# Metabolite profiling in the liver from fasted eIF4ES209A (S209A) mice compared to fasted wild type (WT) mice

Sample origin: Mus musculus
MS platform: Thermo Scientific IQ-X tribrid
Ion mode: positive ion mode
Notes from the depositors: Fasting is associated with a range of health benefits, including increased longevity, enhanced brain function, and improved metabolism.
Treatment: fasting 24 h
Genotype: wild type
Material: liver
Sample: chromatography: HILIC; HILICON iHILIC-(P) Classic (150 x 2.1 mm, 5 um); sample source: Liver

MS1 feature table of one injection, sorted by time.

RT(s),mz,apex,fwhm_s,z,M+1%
774,114.091,6.4e4,93,-,-
774,309.218,3.3e4,63,-,-
774,870.567,2.7e4,31,-,-
774,140.082,2.6e4,85,-,-
775,333.169,5.0e4,31,-,-
775,903.896,4.0e4,11,-,-
777,212.106,7.5e4,31,-,-
777,212.107,5.5e4,30,-,-
777,141.066,3.0e4,88,-,-
777,209.165,2.9e4,88,-,-
777,123.058,2.8e4,20,-,-
779,127.073,7.2e4,88,-,-
779,269.108,4.3e4,87,-,-
780,125.038,3.4e4,87,-,-
780,366.211,2.7e4,72,-,-
782,139.018,4.9e4,88,-,-
782,307.202,2.7e4,82,-,-
782,328.161,2.6e4,60,-,-
782,135.076,2.4e4,208,-,-
783,337.900,2.9e5,9,-,-
783,371.316,2.2e5,87,-,-
783,97.991,1.2e5,148,-,-
783,342.855,6.8e4,9,-,-
783,126.055,6.3e4,147,-,-
783,364.837,4.9e4,9,-,-
783,127.087,4.0e4,251,-,-
783,209.173,2.8e4,93,-,-
783,206.118,2.8e4,85,-,-
783,129.055,2.5e4,88,-,-
785,88.076,2.3e5,288,-,-
785,226.144,7.2e4,88,-,-
785,96.957,3.0e4,45,-,-
786,100.024,4.6e4,93,-,-
786,204.123,3.2e4,23,-,-
786,133.079,2.8e4,91,-,-
786,122.006,2.8e4,49,-,-
786,940.052,2.7e4,11,-,-
788,97.040,5.5e4,85,-,-
788,100.039,3.8e4,83,-,-
788,136.022,2.5e4,93,-,-
